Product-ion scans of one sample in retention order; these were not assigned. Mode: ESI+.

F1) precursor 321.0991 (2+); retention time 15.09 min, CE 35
(552.143,18) (513.152,12) (512.148,100) (512.140,19) (494.138,5) (423.100,10) (423.095,4) (405.090,4) (384.109,8) (384.105,4) (383.105,88) (383.101,28) (312.586,14) (289.583,6) (256.578,5) (256.075,5) (256.074,7) (191.552,10)

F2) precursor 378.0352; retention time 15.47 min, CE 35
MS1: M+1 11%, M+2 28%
(309.997,100) (309.004,58) (309.001,26) (308.000,77) (307.998,34) (154.999,17) (154.000,15) (103.001,2)

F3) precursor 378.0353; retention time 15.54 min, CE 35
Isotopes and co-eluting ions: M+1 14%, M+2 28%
(309.997,100) (309.004,3) (308.001,1) (154.999,10)

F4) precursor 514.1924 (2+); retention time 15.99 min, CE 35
(1016.636,2) (640.086,2) (638.510,2) (533.165,2) (420.624,2) (391.141,44) (390.640,100) (390.634,17) (267.087,2) (219.468,2) (211.486,2) (199.956,2) (195.571,3) (195.320,6) (195.318,2) (193.441,2) (172.466,2) (133.384,2)

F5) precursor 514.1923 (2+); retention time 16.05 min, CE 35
(901.110,1) (671.503,1) (503.468,2) (421.731,1) (406.105,2) (391.141,50) (391.136,7) (390.639,100) (390.634,17) (377.442,1) (290.868,1) (267.087,1) (223.468,2) (195.571,3) (195.320,5) (195.318,2) (183.004,1) (143.673,1)

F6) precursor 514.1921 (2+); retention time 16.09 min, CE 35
(938.187,1) (881.199,2) (716.747,2) (695.722,1) (652.921,1) (533.166,3) (391.141,40) (391.135,5) (390.640,100) (390.634,15) (345.632,2) (341.535,2) (195.571,2) (195.320,6) (139.554,1) (132.262,1) (131.512,1) (130.214,1)

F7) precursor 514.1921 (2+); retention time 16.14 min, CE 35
(831.459,1) (767.769,2) (563.793,2) (533.165,3) (469.613,2) (391.141,43) (391.136,7) (390.640,100) (390.634,17) (267.087,2) (262.570,2) (195.571,3) (195.320,6) (195.319,1) (186.082,2) (179.717,2) (146.037,2) (143.655,1)

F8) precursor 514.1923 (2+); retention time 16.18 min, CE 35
(740.024,1) (646.577,1) (533.165,2) (456.582,2) (391.141,45) (390.640,100) (390.634,16) (373.638,2) (292.047,1) (267.086,3) (195.571,2) (195.320,7) (195.319,1) (179.911,1) (165.890,1) (153.700,1) (145.335,2) (138.729,1)

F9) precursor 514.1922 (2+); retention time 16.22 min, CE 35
(863.941,2) (675.734,2) (483.237,1) (391.141,49) (391.135,6) (390.640,100) (390.634,16) (323.685,1) (267.087,2) (223.471,1) (213.530,1) (195.571,3) (195.569,1) (195.320,6) (195.318,2) (163.196,1) (130.214,1) (130.212,1)

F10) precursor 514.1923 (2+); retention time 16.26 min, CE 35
(866.476,2) (854.517,2) (820.837,2) (533.165,3) (391.141,45) (391.135,8) (390.640,100) (390.634,16) (331.073,2) (311.587,2) (267.086,2) (258.274,2) (239.511,2) (195.571,3) (195.320,6) (195.318,2) (174.402,2) (155.837,2)

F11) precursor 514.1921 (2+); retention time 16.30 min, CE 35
(1007.326,2) (887.654,2) (726.541,2) (533.166,3) (506.830,2) (391.141,41) (391.136,7) (390.640,100) (390.634,18) (323.362,2) (316.777,2) (284.926,2) (267.086,4) (223.469,2) (195.571,3) (195.320,6) (195.319,3) (162.442,2)

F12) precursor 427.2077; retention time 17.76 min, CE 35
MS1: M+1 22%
(416.925,37) (407.804,52) (406.748,39) (397.243,56) (371.235,38) (364.764,44) (345.427,48) (335.878,39) (331.773,40) (297.354,42) (269.710,52) (204.772,37) (187.068,49) (184.022,54) (170.011,43) (166.086,100) (149.098,41) (110.023,36)

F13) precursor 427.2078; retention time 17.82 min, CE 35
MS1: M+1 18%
(417.403,36) (403.996,33) (398.034,34) (333.411,38) (327.278,31) (325.729,36) (300.228,33) (247.073,50) (235.071,38) (233.818,44) (228.736,32) (218.802,34) (196.841,58) (166.086,100) (153.194,46) (146.154,33) (132.157,31) (121.928,35)

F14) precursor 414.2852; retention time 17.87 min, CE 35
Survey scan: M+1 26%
(405.363,13) (371.275,16) (347.166,14) (316.050,17) (294.071,18) (249.225,16) (249.206,100) (241.038,17) (198.861,17) (198.104,17) (194.793,13) (159.974,13) (143.153,13) (126.911,15) (125.879,19) (119.002,16) (114.147,14) (104.076,13)

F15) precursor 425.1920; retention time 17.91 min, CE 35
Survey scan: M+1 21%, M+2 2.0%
(401.289,70) (355.185,74) (332.332,81) (304.759,73) (299.971,94) (275.905,71) (217.112,70) (205.848,72) (205.123,73) (199.082,86) (193.053,76) (179.878,100) (178.136,70) (150.038,81) (140.985,74) (138.909,93) (128.051,76) (128.017,76)

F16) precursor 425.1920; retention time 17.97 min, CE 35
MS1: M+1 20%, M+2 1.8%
(417.403,36) (303.040,37) (296.717,41) (287.011,34) (272.928,35) (264.108,42) (237.852,38) (230.177,35) (224.935,38) (215.995,36) (215.993,38) (184.165,37) (174.884,50) (166.086,100) (166.085,37) (164.179,38) (151.099,45) (133.836,44)

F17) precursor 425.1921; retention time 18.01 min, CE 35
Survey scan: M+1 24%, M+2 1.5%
(416.829,95) (371.707,70) (351.319,82) (350.055,72) (342.301,63) (330.981,73) (301.671,64) (301.106,90) (274.889,86) (263.254,70) (258.945,67) (228.773,91) (222.983,82) (206.951,83) (166.086,100) (142.011,96) (138.949,82) (109.115,83)

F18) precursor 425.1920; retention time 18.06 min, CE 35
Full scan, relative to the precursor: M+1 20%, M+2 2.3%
(351.262,76) (345.056,67) (333.406,88) (328.210,69) (321.236,73) (277.956,70) (262.238,91) (255.910,100) (254.164,86) (216.771,67) (201.102,74) (173.207,80) (166.086,71) (165.071,87) (164.007,65) (163.149,86) (151.104,80) (139.085,68)

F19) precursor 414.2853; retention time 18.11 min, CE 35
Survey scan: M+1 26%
(405.279,12) (354.341,7) (327.128,11) (317.192,9) (312.302,7) (306.166,8) (287.248,7) (249.206,100) (249.204,31) (248.899,8) (236.044,9) (216.143,9) (216.116,14) (180.005,7) (177.210,11) (158.077,7) (119.923,7) (105.048,7)

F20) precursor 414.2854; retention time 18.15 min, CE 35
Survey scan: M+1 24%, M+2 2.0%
(388.728,5) (360.930,4) (359.044,4) (352.857,4) (284.095,4) (283.863,5) (255.108,5) (249.206,100) (249.204,32) (245.729,4) (212.149,5) (196.793,4) (171.844,5) (164.053,4) (143.132,4) (138.946,4) (131.934,4) (123.877,4)

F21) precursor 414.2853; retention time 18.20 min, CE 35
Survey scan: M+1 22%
(321.814,7) (291.996,5) (274.984,5) (263.890,5) (256.318,7) (249.206,100) (249.204,32) (245.729,7) (224.198,5) (218.056,6) (212.840,8) (188.103,6) (174.896,6) (159.844,6) (159.066,5) (136.887,6) (136.884,5) (106.059,6)

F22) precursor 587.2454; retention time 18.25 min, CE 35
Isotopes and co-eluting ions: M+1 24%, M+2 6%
(543.768,47) (536.694,48) (500.487,36) (494.158,38) (458.143,41) (438.800,37) (427.234,36) (422.166,100) (417.064,45) (362.891,36) (354.435,51) (324.975,38) (290.805,60) (260.273,39) (237.927,39) (202.050,48) (182.027,40) (152.053,37)

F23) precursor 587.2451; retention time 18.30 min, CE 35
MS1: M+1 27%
(547.383,32) (527.971,27) (509.550,35) (478.981,31) (466.036,25) (463.969,28) (422.166,100) (422.160,30) (403.089,25) (375.763,28) (358.370,26) (261.059,35) (258.733,36) (214.907,32) (200.992,26) (183.076,29) (175.227,37) (158.859,27)

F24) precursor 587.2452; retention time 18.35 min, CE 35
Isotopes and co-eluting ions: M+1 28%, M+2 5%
(542.869,29) (541.001,25) (534.897,25) (458.063,39) (422.166,100) (422.161,27) (350.664,26) (340.907,26) (330.697,40) (328.139,44) (326.806,30) (282.753,28) (228.019,26) (227.893,36) (204.899,25) (173.815,27) (168.181,28) (152.193,25)

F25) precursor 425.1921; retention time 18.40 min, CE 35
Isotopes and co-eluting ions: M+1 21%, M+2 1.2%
(390.268,59) (352.940,75) (349.741,59) (348.310,61) (328.812,73) (285.140,66) (285.136,91) (283.828,61) (282.715,59) (264.731,57) (264.324,71) (240.835,64) (173.020,78) (166.086,100) (166.002,57) (162.994,64) (137.138,57) (123.889,61)

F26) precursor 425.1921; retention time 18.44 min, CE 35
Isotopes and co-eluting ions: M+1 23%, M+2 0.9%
(398.476,61) (387.046,39) (386.842,44) (366.315,56) (338.827,48) (325.908,41) (301.041,40) (241.879,63) (230.225,43) (212.140,42) (205.109,44) (190.172,41) (166.086,100) (141.879,42) (136.006,38) (130.904,41) (130.108,47) (122.860,46)

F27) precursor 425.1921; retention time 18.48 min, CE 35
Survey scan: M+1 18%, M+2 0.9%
(421.252,75) (397.666,81) (378.332,83) (355.091,98) (350.408,90) (334.016,70) (321.694,66) (312.113,70) (295.140,77) (286.279,67) (243.303,72) (189.149,71) (182.151,94) (178.106,71) (160.856,81) (134.872,92) (130.156,100) (117.939,64)

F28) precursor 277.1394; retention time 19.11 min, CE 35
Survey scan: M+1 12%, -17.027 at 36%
(260.113,100) (260.111,33) (180.086,1) (130.056,13)

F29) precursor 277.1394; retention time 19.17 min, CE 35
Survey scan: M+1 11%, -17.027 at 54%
(264.768,1) (260.113,100) (260.111,36) (251.202,1) (242.747,2) (192.045,1) (180.086,3) (170.181,2) (155.039,1) (153.165,1) (142.877,1) (142.099,1) (130.056,13) (108.082,1) (106.013,1) (98.001,1) (97.069,2) (81.079,2)

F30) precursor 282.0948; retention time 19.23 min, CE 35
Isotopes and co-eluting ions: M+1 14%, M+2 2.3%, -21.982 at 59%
(276.277,68) (262.062,68) (259.263,72) (248.762,70) (245.729,59) (216.029,72) (201.792,94) (196.213,84) (158.865,65) (146.881,60) (146.048,67) (143.991,100) (141.088,60) (140.131,66) (134.891,60) (126.142,73) (111.111,76) (95.899,69)

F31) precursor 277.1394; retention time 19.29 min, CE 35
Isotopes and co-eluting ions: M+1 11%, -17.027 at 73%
(260.113,100) (260.111,32) (180.086,1) (130.056,12)

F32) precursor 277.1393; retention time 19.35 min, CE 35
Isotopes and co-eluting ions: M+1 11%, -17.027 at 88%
(267.295,1) (260.113,100) (260.111,44) (227.012,1) (223.919,1) (180.087,2) (171.079,1) (157.069,1) (151.959,1) (142.096,1) (137.917,1) (130.056,16) (126.988,1) (116.129,1) (105.877,1) (86.010,1) (74.022,1) (65.028,1)

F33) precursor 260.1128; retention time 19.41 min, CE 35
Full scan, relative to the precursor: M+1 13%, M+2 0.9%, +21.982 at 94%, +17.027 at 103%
(250.175,4) (249.106,6) (247.244,6) (242.102,100) (221.893,5) (211.754,4) (208.136,5) (205.154,6) (183.131,4) (174.163,5) (168.207,4) (166.913,5) (166.911,5) (156.186,6) (141.018,6) (113.147,4) (74.995,5) (74.920,5)

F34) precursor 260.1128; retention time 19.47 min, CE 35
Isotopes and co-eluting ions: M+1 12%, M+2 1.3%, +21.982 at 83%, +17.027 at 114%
(242.102,100) (242.101,23) (242.027,1) (235.089,1) (202.030,1) (197.193,1) (162.876,1) (150.886,1) (149.882,2) (146.913,1) (121.051,5) (108.866,1) (105.921,1) (98.060,1) (94.905,1) (88.907,1) (73.100,1) (71.957,2)

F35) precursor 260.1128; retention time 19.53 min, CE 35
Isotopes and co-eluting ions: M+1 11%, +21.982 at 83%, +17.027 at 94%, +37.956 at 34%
(250.873,1) (242.102,100) (242.101,22) (242.055,2) (233.808,2) (211.066,1) (191.824,2) (175.806,1) (160.061,1) (157.170,2) (149.937,1) (123.154,1) (121.051,5) (111.125,1) (109.986,2) (106.051,1) (105.114,2) (84.932,1)

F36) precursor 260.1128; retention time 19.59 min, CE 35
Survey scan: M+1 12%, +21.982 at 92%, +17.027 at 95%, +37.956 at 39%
(255.766,1) (254.783,1) (242.228,1) (242.102,100) (242.101,21) (241.044,1) (224.092,2) (199.823,1) (197.840,1) (194.864,1) (154.073,1) (152.855,1) (139.964,1) (121.051,5) (109.098,1) (89.093,1) (73.038,1)

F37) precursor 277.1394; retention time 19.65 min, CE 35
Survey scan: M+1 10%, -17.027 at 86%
(260.113,100) (260.111,32) (242.102,1) (180.086,1) (130.056,12)

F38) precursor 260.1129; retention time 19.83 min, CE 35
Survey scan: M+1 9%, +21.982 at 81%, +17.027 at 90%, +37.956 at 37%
(260.113,5) (260.110,1) (253.803,1) (243.135,1) (242.102,100) (242.100,25) (224.092,2) (218.795,1) (197.875,1) (179.151,1) (170.916,1) (146.140,1) (140.892,1) (121.051,7) (118.928,1) (114.034,1) (104.105,1) (74.888,1)

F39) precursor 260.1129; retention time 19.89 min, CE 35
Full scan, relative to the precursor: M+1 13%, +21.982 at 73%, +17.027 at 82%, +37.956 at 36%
(260.113,8) (242.920,1) (242.102,100) (242.100,27) (242.003,2) (224.092,2) (219.259,1) (204.008,2) (198.236,1) (190.241,1) (170.179,1) (157.037,2) (140.071,2) (125.911,1) (125.888,1) (121.051,8) (111.103,1) (99.970,1)

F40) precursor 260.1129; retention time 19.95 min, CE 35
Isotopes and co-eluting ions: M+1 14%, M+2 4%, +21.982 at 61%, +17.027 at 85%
(260.113,14) (260.110,3) (256.820,2) (252.171,2) (242.165,1) (242.102,100) (242.100,27) (242.027,2) (226.171,1) (224.092,2) (167.131,1) (165.105,1) (149.015,1) (131.157,1) (127.123,1) (121.051,9) (110.048,1) (72.014,1)

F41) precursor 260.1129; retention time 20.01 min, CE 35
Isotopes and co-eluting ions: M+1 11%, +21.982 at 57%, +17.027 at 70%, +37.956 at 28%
(260.113,5) (251.987,2) (245.882,1) (245.772,1) (242.137,1) (242.102,100) (242.100,26) (224.092,2) (208.112,1) (207.075,2) (206.859,1) (180.891,1) (144.165,1) (121.051,7) (114.992,1) (108.012,1) (100.924,1) (75.907,1)

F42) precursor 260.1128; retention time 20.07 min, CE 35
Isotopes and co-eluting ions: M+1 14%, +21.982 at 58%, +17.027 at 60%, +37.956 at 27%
(260.113,2) (247.000,1) (242.102,100) (242.100,23) (212.005,1) (181.043,1) (163.892,1) (140.071,1) (133.899,1) (121.051,6) (120.885,1) (113.947,2) (113.115,2) (103.011,1) (98.060,1) (81.048,1) (72.915,1) (66.017,1)

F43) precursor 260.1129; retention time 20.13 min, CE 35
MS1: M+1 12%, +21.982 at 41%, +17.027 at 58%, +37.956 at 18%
(260.113,5) (256.730,1) (249.161,1) (242.171,1) (242.102,100) (242.100,25) (224.092,2) (214.178,1) (204.103,1) (156.062,1) (121.051,7) (111.943,1) (95.947,1) (83.094,1) (71.014,1) (68.997,1) (67.008,1) (63.020,1)

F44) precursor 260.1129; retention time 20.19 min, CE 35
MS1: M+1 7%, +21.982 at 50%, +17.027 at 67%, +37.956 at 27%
(260.113,2) (242.102,100) (242.101,24) (224.092,1) (205.921,1) (166.798,1) (136.124,1) (126.958,1) (124.013,1) (122.837,1) (121.051,6) (105.934,1) (102.075,1) (97.026,1) (93.038,1) (88.020,1) (76.960,2) (76.005,1)

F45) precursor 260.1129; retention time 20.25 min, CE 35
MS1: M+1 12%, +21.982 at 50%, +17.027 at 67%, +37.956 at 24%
(260.113,7) (252.899,1) (243.251,1) (242.102,100) (242.100,27) (235.996,1) (224.092,1) (157.014,1) (144.072,1) (133.147,1) (133.009,1) (125.953,1) (121.051,8) (99.109,1) (94.887,1) (91.087,1) (81.028,1) (64.974,1)

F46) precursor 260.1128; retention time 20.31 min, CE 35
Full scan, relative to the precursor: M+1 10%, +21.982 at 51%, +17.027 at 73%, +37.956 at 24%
(260.113,3) (245.914,1) (242.102,100) (242.101,24) (232.895,1) (224.092,1) (213.922,2) (177.963,1) (160.825,1) (130.054,1) (121.051,7) (114.893,1) (110.974,1) (107.925,2) (97.079,1) (87.881,1) (67.943,1) (65.959,1)

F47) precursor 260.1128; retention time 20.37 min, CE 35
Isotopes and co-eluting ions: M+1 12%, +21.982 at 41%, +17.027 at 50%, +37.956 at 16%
(260.113,1) (254.913,1) (242.102,100) (242.100,22) (236.826,1) (223.137,1) (212.849,1) (178.097,1) (142.034,1) (134.967,1) (127.955,1) (121.051,6) (95.978,1) (89.093,1) (73.014,1) (71.065,1)

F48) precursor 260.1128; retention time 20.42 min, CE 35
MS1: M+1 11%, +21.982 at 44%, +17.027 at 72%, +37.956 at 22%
(260.113,8) (260.111,2) (250.037,1) (242.102,100) (242.100,27) (242.040,1) (231.951,1) (224.092,2) (214.842,1) (210.081,1) (195.908,1) (175.906,1) (136.995,1) (121.858,2) (121.051,7) (113.093,1) (76.961,1) (60.968,1)

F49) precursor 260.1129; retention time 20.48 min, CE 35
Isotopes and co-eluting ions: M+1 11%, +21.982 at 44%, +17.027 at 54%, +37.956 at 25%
(260.113,4) (242.102,100) (242.100,22) (213.776,1) (197.854,1) (183.876,1) (167.065,1) (161.899,1) (158.061,1) (147.999,1) (121.051,5) (111.880,1) (105.129,1) (95.873,1) (91.047,1) (89.996,1) (73.056,1) (67.917,1)

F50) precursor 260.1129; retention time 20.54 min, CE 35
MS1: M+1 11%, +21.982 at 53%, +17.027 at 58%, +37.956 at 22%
(260.113,6) (250.297,1) (242.102,100) (242.100,25) (203.831,1) (201.221,1) (189.131,1) (182.840,1) (136.172,2) (121.051,6) (95.069,1) (88.952,1) (84.892,1) (77.092,1) (76.933,1) (76.916,1) (68.912,1) (62.057,1)

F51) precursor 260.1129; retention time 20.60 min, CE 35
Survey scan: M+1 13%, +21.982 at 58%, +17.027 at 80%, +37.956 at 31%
(242.178,1) (242.102,100) (242.101,23) (229.205,2) (225.861,1) (196.774,1) (157.175,1) (121.105,1) (121.051,6) (119.059,1) (118.976,1) (100.928,2) (100.011,1) (95.915,2) (90.029,2) (77.870,1) (67.987,1) (64.922,1)

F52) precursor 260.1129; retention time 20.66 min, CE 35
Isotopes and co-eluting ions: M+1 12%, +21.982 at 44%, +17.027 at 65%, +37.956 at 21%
(260.113,7) (242.102,100) (242.100,27) (224.092,2) (224.083,1) (221.764,2) (215.808,2) (191.187,2) (183.158,2) (166.898,1) (162.914,1) (121.051,8) (114.950,1) (92.997,2) (82.066,1) (73.060,1) (67.930,1) (65.075,1)

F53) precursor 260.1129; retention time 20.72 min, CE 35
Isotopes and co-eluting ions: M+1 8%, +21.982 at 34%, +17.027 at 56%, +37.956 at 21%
(260.113,5) (249.269,1) (242.139,1) (242.102,100) (242.100,24) (223.829,1) (187.887,1) (169.811,1) (162.023,1) (149.913,1) (123.137,1) (121.051,7) (115.123,1) (109.060,1) (83.091,1) (81.034,1)

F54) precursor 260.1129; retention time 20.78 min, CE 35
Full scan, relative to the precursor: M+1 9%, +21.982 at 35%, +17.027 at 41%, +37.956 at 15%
(260.113,4) (242.202,1) (242.102,100) (242.100,23) (224.092,2) (222.914,1) (197.929,1) (166.846,1) (153.017,1) (140.070,1) (136.167,1) (121.051,7) (103.007,1) (86.894,2) (82.065,1) (67.891,1)

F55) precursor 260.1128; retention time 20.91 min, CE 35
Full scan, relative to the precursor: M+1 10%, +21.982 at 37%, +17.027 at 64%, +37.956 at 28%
(260.113,1) (242.102,100) (242.100,24) (240.773,1) (235.747,1) (216.052,1) (170.078,1) (162.076,1) (143.955,1) (140.922,1) (121.051,7) (114.037,1) (111.977,1) (99.138,1) (89.885,1) (80.038,1) (76.917,1) (71.978,1)

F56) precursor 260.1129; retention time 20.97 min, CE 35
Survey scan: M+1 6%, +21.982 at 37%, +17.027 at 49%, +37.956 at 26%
(260.113,2) (257.728,1) (242.102,100) (242.101,23) (234.853,1) (234.762,2) (211.181,1) (204.881,1) (169.897,1) (158.904,2) (137.872,1) (131.052,1) (121.052,1) (121.051,6) (117.062,1) (112.003,1) (74.038,1)

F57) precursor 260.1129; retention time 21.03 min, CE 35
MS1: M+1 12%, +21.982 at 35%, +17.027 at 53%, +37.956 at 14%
(242.102,100) (242.101,23) (242.052,1) (241.998,1) (237.737,1) (237.729,1) (228.063,1) (121.051,7) (111.908,1) (99.985,1) (97.865,1) (73.976,1)

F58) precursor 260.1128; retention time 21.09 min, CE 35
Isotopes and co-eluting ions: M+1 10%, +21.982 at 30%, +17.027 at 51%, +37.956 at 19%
(242.102,100) (242.101,21) (241.743,1) (224.092,1) (209.847,1) (196.891,1) (172.906,2) (171.864,2) (166.108,1) (161.850,1) (137.123,1) (130.990,1) (121.051,5) (102.016,1) (89.874,1) (86.968,1) (83.985,1) (72.027,1)

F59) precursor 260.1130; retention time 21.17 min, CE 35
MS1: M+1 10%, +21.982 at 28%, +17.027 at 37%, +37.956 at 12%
(242.102,100) (242.100,22) (240.852,1) (236.013,1) (232.884,2) (231.884,1) (224.092,2) (214.936,1) (167.996,1) (165.089,1) (160.993,1) (132.157,1) (132.019,1) (127.947,1) (122.933,1) (121.051,5) (119.096,1) (95.049,1)

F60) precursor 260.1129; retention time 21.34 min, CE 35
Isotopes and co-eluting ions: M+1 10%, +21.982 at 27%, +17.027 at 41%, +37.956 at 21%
(242.168,1) (242.102,100) (242.101,22) (162.076,1) (140.161,1) (121.051,5) (98.989,1) (98.869,1) (85.118,1) (68.027,1) (62.090,1)

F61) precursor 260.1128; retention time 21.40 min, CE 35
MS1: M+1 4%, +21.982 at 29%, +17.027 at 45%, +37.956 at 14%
(242.198,1) (242.102,100) (242.101,21) (220.031,1) (199.137,1) (199.133,1) (158.949,1) (151.804,1) (150.815,1) (144.828,1) (143.945,1) (142.009,1) (133.137,1) (132.107,1) (121.051,5) (85.001,2) (81.982,1) (80.105,1)

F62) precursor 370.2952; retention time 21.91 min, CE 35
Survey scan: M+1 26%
(324.083,1) (319.994,1) (292.068,1) (264.193,1) (249.231,1) (249.206,100) (249.204,50) (249.023,1) (231.191,1) (218.147,1) (149.822,1) (132.989,1) (132.034,1)

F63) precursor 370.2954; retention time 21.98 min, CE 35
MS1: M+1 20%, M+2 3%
(342.226,1) (332.957,1) (311.016,1) (309.045,2) (256.272,1) (249.231,1) (249.205,100) (249.204,53) (208.126,1) (187.980,1) (171.915,1) (162.112,1) (125.032,1) (124.879,1)

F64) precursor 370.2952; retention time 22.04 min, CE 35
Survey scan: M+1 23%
(269.335,1) (256.315,1) (256.313,1) (249.206,100) (249.204,57) (248.933,1) (248.091,1) (175.947,1) (168.935,1) (165.035,1) (159.806,1) (115.097,1) (92.871,1)

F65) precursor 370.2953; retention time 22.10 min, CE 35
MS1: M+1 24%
(295.345,2) (249.206,100) (249.204,51) (249.184,1) (249.180,1) (249.169,1) (245.963,1) (237.878,1) (224.102,1) (165.107,1) (127.987,1) (118.094,1)

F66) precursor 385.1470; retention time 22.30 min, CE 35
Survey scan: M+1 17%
(361.989,2) (358.113,2) (341.158,3) (295.115,2) (271.115,100) (271.113,49) (265.105,13) (265.103,4) (260.960,2) (242.737,2) (223.094,77) (223.093,19) (213.104,2) (211.908,2) (193.076,2) (185.182,2) (156.886,2) (107.021,2)

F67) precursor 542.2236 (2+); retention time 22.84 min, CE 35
(897.550,2) (570.869,2) (533.504,1) (412.165,44) (411.663,100) (411.657,13) (368.261,1) (340.132,2) (281.102,2) (206.083,3) (205.832,7) (193.576,1) (182.254,2) (175.405,2) (145.989,2) (143.903,2) (143.326,2) (137.222,2)

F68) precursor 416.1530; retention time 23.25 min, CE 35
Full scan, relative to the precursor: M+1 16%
(390.146,11) (390.140,2) (389.142,100) (389.137,32) (344.096,3) (317.085,2)

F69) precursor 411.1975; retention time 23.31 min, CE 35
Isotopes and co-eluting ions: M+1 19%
(394.171,100) (379.946,2) (337.012,2) (334.079,2) (301.030,2) (295.103,5) (286.081,2) (266.227,3) (254.015,2) (251.258,2) (240.996,3) (197.086,5) (197.084,2) (178.861,2) (155.152,2) (147.968,2) (133.014,2) (107.870,2)

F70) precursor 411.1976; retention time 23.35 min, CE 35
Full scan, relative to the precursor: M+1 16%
(394.171,100) (394.166,15) (295.103,4) (295.100,2) (294.271,2) (293.689,2) (229.288,2) (226.926,2) (217.951,2) (206.984,2) (197.086,6) (197.084,2) (187.958,2) (162.129,2) (117.069,2) (109.906,2) (109.012,2) (102.016,2)

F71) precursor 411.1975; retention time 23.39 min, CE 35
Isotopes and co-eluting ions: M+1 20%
(394.171,100) (394.166,15) (345.406,2) (343.763,3) (320.197,2) (297.691,2) (295.102,7) (275.277,2) (260.004,3) (253.859,2) (207.049,2) (197.086,5) (169.209,2) (161.083,2) (146.853,3) (143.162,3) (136.035,2) (111.960,2)

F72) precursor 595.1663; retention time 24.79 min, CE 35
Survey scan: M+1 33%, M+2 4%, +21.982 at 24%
(433.112,100) (216.556,14) (216.555,6)

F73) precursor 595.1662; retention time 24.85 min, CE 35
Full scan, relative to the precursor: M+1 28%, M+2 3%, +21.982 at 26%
(433.112,100)

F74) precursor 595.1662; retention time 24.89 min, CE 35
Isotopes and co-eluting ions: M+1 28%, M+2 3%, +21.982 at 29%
(433.112,100)

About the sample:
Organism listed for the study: Lotus japonicus
MS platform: LTQ-FT (Thermo Fisher Scientific)
Sample: ecotype: MG-20; organism: Lotus japonicus; tissue: flower
Dataset: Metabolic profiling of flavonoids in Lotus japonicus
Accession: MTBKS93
